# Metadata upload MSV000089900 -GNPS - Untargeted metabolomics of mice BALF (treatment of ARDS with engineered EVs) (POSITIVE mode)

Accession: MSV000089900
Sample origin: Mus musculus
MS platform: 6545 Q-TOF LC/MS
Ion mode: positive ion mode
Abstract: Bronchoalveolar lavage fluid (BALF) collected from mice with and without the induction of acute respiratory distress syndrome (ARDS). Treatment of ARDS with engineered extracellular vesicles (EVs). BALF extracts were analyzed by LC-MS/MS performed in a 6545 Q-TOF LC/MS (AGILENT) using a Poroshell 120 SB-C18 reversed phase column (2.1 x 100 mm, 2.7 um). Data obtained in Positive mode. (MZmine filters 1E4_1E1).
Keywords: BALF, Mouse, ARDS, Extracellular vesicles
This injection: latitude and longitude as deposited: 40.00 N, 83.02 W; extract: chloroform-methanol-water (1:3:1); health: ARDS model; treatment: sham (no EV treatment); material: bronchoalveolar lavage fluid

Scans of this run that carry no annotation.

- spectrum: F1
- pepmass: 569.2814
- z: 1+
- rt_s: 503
m/z|norm. int.
83.047|4
137.098|4
185.116|3
269.157|3
326.062|2
388.745|3
507.261|22
508.261|2
517.198|3
523.222|3
524.230|3
525.274|3
551.262|3
569.279|100

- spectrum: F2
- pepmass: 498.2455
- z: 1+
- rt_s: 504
m/z|norm. int.
228.127|3
257.135|3
275.141|3
302.171|4
350.188|3
384.808|3
390.781|3
407.171|3
434.210|4
452.276|3
466.233|13
467.241|6
480.255|3
498.248|100

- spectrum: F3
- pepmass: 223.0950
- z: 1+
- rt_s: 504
m/z|norm. int.
91.936|26
92.906|24
94.065|20
98.983|7
121.065|16
172.931|13
176.911|7
177.952|20
186.971|10
190.907|26
195.048|28
204.984|27
205.078|9
223.094|100

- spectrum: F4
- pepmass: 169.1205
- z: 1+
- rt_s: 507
m/z|norm. int.
74.932|82
83.086|17
84.959|55
90.948|27
92.995|17
118.919|100
119.008|72
121.016|35
122.949|34
133.023|79
136.933|70
140.947|28
151.007|26
169.122|18

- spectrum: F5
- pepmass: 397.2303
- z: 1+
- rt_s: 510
m/z|norm. int.
210.111|100
226.077|12
239.000|3

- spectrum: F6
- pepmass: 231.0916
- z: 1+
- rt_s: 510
m/z|norm. int.
56.964|10
84.961|100
111.014|9
136.024|23
142.977|4
154.954|22
166.960|10
167.073|11
170.945|8
180.975|16
182.935|26
186.903|11
195.067|19
213.081|39

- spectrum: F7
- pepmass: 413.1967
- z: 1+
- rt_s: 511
m/z|norm. int.
169.181|4
194.115|22
210.110|26
223.152|6
225.075|5
226.076|100
226.142|21
316.847|4
339.969|4
349.104|4
366.422|3
381.232|4
393.046|4
413.197|70

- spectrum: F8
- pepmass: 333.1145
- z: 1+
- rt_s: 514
m/z|norm. int.
83.068|22
101.042|16
119.045|14
129.031|20
189.047|8
195.043|8
213.175|9
253.094|9
270.143|9
282.985|10
287.116|10
289.114|8
296.898|11
333.114|100

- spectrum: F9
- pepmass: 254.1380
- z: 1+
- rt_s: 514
m/z|norm. int.
72.051|4
84.960|21
98.972|10
134.911|6
179.090|4
185.878|2
191.926|3
198.939|10
204.981|22
205.034|1
225.066|2
226.905|4
243.077|4
254.137|100

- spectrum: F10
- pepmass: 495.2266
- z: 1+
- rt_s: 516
m/z|norm. int.
87.044|12
166.085|9
233.070|29
259.085|11
365.147|20
384.829|16
404.165|8
409.174|100
419.191|25
419.249|9
427.830|10
463.218|24
477.202|15
493.190|9

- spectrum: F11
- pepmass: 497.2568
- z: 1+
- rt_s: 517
m/z|norm. int.
83.011|7
111.040|6
127.035|8
155.071|5
197.067|5
199.093|10
243.120|8
287.147|5
332.184|4
342.765|8
379.185|4
421.201|5
479.248|18
497.260|100

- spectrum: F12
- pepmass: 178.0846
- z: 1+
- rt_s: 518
m/z|norm. int.
67.979|44
73.985|54
84.962|24
99.063|7
122.067|66
130.015|61
146.039|16
160.029|34
165.996|39
168.965|100

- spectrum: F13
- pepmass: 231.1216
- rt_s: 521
m/z|norm. int.
91.015|1
157.089|12
194.860|4
196.911|3
198.905|5
198.937|7
198.988|6
207.977|17
208.040|1
212.951|4
213.104|7
231.122|100

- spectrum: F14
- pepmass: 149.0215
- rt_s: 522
m/z|norm. int.
84.959|29
116.986|100
121.006|3
149.023|17

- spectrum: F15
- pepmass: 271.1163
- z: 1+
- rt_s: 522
m/z|norm. int.
121.101|7
179.029|10
186.107|13
197.066|4
206.876|4
206.889|4
225.069|6
239.060|9
240.784|8
249.113|20
249.187|1
250.022|3
252.903|6
271.115|100

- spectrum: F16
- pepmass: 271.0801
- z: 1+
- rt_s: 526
m/z|norm. int.
89.059|11
100.992|9
145.021|6
161.061|12
189.042|26
203.922|11
215.059|15
218.094|14
224.913|11
227.104|35
233.072|14
234.076|9
249.117|100
271.079|24

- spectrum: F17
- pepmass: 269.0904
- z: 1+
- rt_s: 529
m/z|norm. int.
70.982|43
84.960|73
122.056|76
165.090|33
175.009|36
190.942|100
192.918|36
204.896|41
204.978|51
218.937|42
218.995|31
237.900|55
251.053|39
269.090|42

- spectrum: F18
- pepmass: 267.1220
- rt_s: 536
m/z|norm. int.
60.046|2
116.074|4
178.945|12
193.087|4
202.800|16
216.923|2
222.965|2
230.975|5
234.879|5
234.953|20
235.087|5
249.035|3
250.143|5
267.123|100

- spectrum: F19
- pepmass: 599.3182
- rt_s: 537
m/z|norm. int.
527.543|3
536.820|4
544.803|3
561.219|2
567.302|2
568.459|4
589.028|3
591.060|5
595.613|4
597.109|4
597.303|1
597.402|5
597.501|1
599.318|100

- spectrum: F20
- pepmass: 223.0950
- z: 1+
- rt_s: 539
m/z|norm. int.
104.948|2
121.063|9
132.990|16
144.928|15
161.037|35
171.062|9
172.934|89
172.959|91
173.017|3
179.100|25
180.895|100
223.093|79

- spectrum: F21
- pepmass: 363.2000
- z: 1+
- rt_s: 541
m/z|norm. int.
64.978|5
86.098|7
118.085|5
119.090|7
171.068|7
215.102|7
233.108|5
248.881|5
275.903|6
280.928|6
309.358|6
331.173|84
332.170|7
363.198|100

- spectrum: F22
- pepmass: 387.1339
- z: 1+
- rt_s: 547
m/z|norm. int.
74.025|4
175.090|5
188.026|3
195.033|15
213.044|100
260.029|5
290.087|3
322.955|5
323.872|5
325.134|6
325.160|4
355.011|6
369.121|7
387.135|18

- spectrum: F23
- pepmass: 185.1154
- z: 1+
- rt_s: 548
m/z|norm. int.
110.959|27
110.970|8
122.967|34
135.023|76
136.984|79
152.977|10
185.117|100

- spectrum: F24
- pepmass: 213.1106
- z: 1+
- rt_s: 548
m/z|norm. int.
84.962|10
120.953|10
139.007|45
144.976|15
150.961|10
153.022|8
165.022|14
177.025|31
180.952|24
181.071|25
181.082|25
195.033|100
195.096|9
213.112|14

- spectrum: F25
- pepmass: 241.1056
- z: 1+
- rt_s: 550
m/z|norm. int.
90.054|100
97.026|54
129.066|44
175.043|65
176.985|45
180.958|57
181.045|95
181.067|71
191.045|37
195.140|85
204.984|91
206.120|69
208.950|56
223.134|63

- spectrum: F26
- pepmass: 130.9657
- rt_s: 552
m/z|norm. int.
84.960|100
86.974|4
102.946|2
112.947|2
124.944|4
130.967|33

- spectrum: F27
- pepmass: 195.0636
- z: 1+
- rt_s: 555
m/z|norm. int.
58.962|17
84.959|100
86.937|4
96.938|40
109.066|20
112.853|3
130.948|44
133.006|13
148.958|34
158.975|9
162.914|18
167.805|4
168.917|36
195.061|3

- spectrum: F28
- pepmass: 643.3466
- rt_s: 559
m/z|norm. int.
225.111|3
555.217|3
623.923|4
635.151|4
635.772|5
635.966|4
636.022|6
636.749|4
639.470|4
639.868|5
640.996|4
641.434|9
641.757|5
643.350|100

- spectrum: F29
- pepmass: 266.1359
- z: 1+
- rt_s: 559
m/z|norm. int.
142.999|58
170.940|35
176.136|55
182.123|17
191.127|35
198.905|22
201.882|20
202.802|36
211.154|23
224.156|24
225.016|30
234.908|45
247.993|20
266.135|100

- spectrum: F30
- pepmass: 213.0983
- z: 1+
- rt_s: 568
m/z|norm. int.
69.069|9
95.036|12
109.103|22
124.082|15
134.941|10
138.963|8
139.025|32
143.017|13
144.975|6
150.965|16
165.075|9
177.079|7
195.086|29
213.097|100

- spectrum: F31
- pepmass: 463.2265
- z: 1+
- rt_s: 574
m/z|norm. int.
83.046|56
105.069|44
139.086|38
195.061|46
197.062|81
238.160|62
264.079|87
273.065|47
331.175|100
344.085|79
384.852|76
401.071|51
402.242|34
431.265|36

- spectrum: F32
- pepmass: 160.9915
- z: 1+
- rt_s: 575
m/z|norm. int.
56.942|5
56.964|20
68.983|10
70.979|5
84.959|11
85.024|5
96.986|3
105.066|4
109.021|3
114.986|6
117.002|100
129.005|3
131.010|4
160.990|31

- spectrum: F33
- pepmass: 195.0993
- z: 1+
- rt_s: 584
m/z|norm. int.
56.962|25
84.959|100
111.051|10
119.010|8
130.941|13
142.945|22
148.958|11
149.061|11
163.014|11
169.055|17
176.952|9
177.031|16
177.985|10
195.098|11

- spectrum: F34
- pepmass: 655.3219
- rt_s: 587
m/z|norm. int.
633.098|3
645.866|3
651.602|3
652.205|5
652.681|3
652.791|6
652.826|5
653.205|3
653.332|4
653.452|3
653.586|7
653.676|4
653.799|4
655.316|100

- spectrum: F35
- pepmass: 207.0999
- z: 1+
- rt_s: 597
m/z|norm. int.
84.959|14
107.010|100
117.066|9
128.957|7
132.885|12
142.948|28
147.007|16
164.947|32
174.966|10
188.970|15

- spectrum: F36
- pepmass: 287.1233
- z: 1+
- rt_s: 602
m/z|norm. int.
168.100|15
180.883|11
195.069|32
211.079|13
212.081|17
213.080|100
238.998|34
239.083|39
241.931|11
251.085|32
257.095|24
259.038|14
269.096|28
269.135|24

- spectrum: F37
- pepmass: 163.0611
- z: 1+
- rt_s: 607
m/z|norm. int.
57.072|3
69.981|4
73.046|7
84.960|100
89.056|6
98.976|4
99.011|3
103.053|6
107.088|4
119.008|6
121.064|5
133.050|85
134.050|3
163.062|33

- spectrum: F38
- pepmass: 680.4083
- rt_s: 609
m/z|norm. int.
560.634|3
578.606|3
656.383|3
663.615|2
664.851|3
675.013|3
675.775|3
676.515|3
677.724|2
678.177|3
678.358|3
678.602|3
678.637|2
680.407|100

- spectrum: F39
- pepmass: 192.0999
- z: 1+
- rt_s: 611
m/z|norm. int.
74.069|22
128.005|100

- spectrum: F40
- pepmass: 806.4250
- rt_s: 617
m/z|norm. int.
730.400|2
766.776|3
779.393|3
786.513|3
789.054|3
789.150|3
795.114|2
796.815|2
800.073|3
801.776|3
801.902|4
802.119|3
804.242|3
806.424|100

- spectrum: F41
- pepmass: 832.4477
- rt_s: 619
m/z|norm. int.
771.004|7
812.599|7
817.403|7
824.621|7
827.363|11
828.182|7
829.203|8
829.323|8
829.385|8
830.487|11
830.582|10
830.755|15
830.895|7
832.457|100

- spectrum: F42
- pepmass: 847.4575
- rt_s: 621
m/z|norm. int.
606.190|5
778.488|5
802.095|5
803.040|5
816.514|5
831.599|5
837.488|6
839.745|5
842.345|5
845.257|6
845.483|6
845.585|6
845.722|6
847.450|100

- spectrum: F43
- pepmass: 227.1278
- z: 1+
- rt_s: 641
m/z|norm. int.
82.036|38
84.958|54
93.016|100
117.071|31
137.023|67
147.049|25
151.058|44
152.998|28
153.021|44
153.197|24
191.039|38
195.086|37
209.050|88
209.115|63

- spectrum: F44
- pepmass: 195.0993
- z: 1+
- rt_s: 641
m/z|norm. int.
84.959|100
109.013|22
139.058|36
163.040|55
165.077|34
167.069|57
178.036|40
195.096|44

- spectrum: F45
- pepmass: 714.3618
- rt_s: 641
m/z|norm. int.
653.668|5
656.339|5
706.248|5
709.975|5
710.283|5
710.417|5
710.654|5
710.953|5
711.654|5
711.803|5
711.941|10
712.529|5
712.838|6
714.361|100

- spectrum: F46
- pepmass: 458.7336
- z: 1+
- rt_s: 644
m/z|norm. int.
89.062|35
117.070|49
118.096|24
133.087|100
161.095|22
233.067|27
245.145|33
289.943|21
295.065|25
297.107|42
321.115|19
326.147|32
327.182|46
396.010|32

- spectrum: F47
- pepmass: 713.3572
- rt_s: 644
m/z|norm. int.
617.646|4
643.074|4
684.308|4
687.049|4
701.749|4
708.134|4
709.712|5
710.251|5
710.770|3
710.873|5
711.647|5
711.780|6
711.848|10
713.356|100

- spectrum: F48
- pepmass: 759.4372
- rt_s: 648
m/z|norm. int.
728.265|4
747.040|4
747.925|4
750.477|4
752.173|4
755.191|4
756.245|4
756.314|5
757.072|4
757.164|8
757.293|5
757.724|10
757.893|8
759.438|100

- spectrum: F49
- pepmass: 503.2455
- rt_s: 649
m/z|norm. int.
343.213|2
479.725|1
480.240|24
480.742|7
482.109|1
482.152|1
503.245|100

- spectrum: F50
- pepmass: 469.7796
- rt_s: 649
m/z|norm. int.
89.059|1
133.083|2
232.129|2
262.130|1
283.904|1
283.920|1
284.132|1
461.271|8
461.774|2
462.262|1
469.776|100

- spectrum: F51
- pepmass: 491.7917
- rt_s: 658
m/z|norm. int.
89.059|1
131.069|1
133.090|1
174.074|1
265.165|2
419.178|1
464.772|1
483.284|6
483.776|1
491.792|100

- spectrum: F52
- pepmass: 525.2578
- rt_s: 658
m/z|norm. int.
286.131|1
497.140|4
502.254|33
502.761|9
503.260|2
515.629|1
515.747|2
525.259|100

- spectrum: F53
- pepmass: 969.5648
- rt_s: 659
m/z|norm. int.
850.365|6
883.741|5
885.754|6
907.536|5
913.282|6
918.206|5
963.644|6
963.854|5
966.256|5
966.808|6
967.173|5
967.490|6
968.018|5
969.562|100

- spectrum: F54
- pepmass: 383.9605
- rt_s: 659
m/z|norm. int.
137.093|1
295.685|1
364.369|1
378.293|2
383.960|100

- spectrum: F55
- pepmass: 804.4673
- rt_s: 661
m/z|norm. int.
792.942|12
794.446|15
797.433|9
799.904|8
801.108|13
802.024|14
802.110|12
802.315|8
802.482|9
802.549|9
802.755|24
802.844|13
802.931|12
804.463|100

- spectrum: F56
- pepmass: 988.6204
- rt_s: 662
m/z|norm. int.
783.647|6
848.813|6
910.021|7
965.091|6
968.317|6
983.551|7
985.468|6
986.161|10
986.538|7
986.770|10
986.829|10
986.913|8
987.044|13
988.622|100

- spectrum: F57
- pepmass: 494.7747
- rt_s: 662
m/z|norm. int.
89.060|6
117.089|1
133.083|3
490.282|3
494.776|100

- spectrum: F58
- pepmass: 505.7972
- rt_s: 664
m/z|norm. int.
89.060|4
133.087|3
166.090|2
179.100|1
210.117|4
232.131|2
254.142|2
364.242|1
483.285|1
505.798|100

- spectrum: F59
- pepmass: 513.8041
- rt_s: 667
m/z|norm. int.
89.059|1
133.085|2
177.115|1
210.114|2
265.158|1
395.230|1
492.266|2
505.294|3
505.804|1
513.801|100

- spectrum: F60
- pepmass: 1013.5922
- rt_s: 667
m/z|norm. int.
819.419|3
830.150|4
857.048|5
876.644|4
897.773|5
897.908|1
934.911|1
995.449|1
1006.543|2
1010.650|4
1011.511|5
1011.613|13
1011.742|2
1013.589|100
